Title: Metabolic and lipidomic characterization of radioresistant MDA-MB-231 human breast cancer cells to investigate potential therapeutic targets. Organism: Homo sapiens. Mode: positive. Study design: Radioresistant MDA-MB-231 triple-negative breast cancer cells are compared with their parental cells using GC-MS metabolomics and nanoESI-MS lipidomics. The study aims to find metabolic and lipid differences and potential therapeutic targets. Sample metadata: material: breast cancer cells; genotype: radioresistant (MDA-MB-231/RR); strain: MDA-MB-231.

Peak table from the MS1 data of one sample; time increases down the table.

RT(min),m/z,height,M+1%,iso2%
1.67,835.5,2.0e4,-,-
1.67,734.5,2.9e4,68,-
1.67,608.3,2.5e4,-,-
1.67,1036.4,2.4e4,-,-
1.67,596.2,2.0e4,-,-
1.67,1169.5,1.9e4,-,-
1.67,523.0,1.7e4,-,-
1.67,1044.3,1.7e4,-,-
1.67,1041.6,1.7e4,-,-
1.67,601.0,1.7e4,-,-
1.67,812.1,1.7e4,-,-
1.68,592.9,3.2e4,-,-
1.68,611.2,3.2e4,-,-
1.68,1035.7,3.2e4,61,-
1.68,794.3,2.3e4,-,-
1.68,896.5,2.0e4,-,-
1.68,623.7,1.8e4,-,-
1.68,832.4,1.7e4,-,-
1.68,668.0,1.7e4,-,-
1.68,562.7,2.4e4,-,-
1.68,1086.2,1.8e4,-,-
1.68,769.5,1.6e4,-,-
1.68,823.0,2.7e4,-,-
1.68,775.0,2.5e4,-,-
1.68,615.0,2.2e4,-,-
1.68,744.5,2.2e4,-,-
1.68,796.7,2.2e4,-,-
1.68,944.2,1.7e4,83,-
1.68,593.3,2.8e4,-,-
1.68,564.5,2.2e4,-,-
1.68,686.0,2.1e4,-,-
1.68,615.1,1.9e4,-,-
1.68,684.3,1.7e4,-,-
1.68,895.3,2.5e4,-,-
1.68,706.6,2.5e4,-,-
1.68,770.6,2.0e4,-,-
1.68,591.1,2.0e4,-,-
1.69,785.5,3.1e4,-,-
1.69,1035.7,2.6e4,-,-
1.69,504.5,2.3e4,-,-
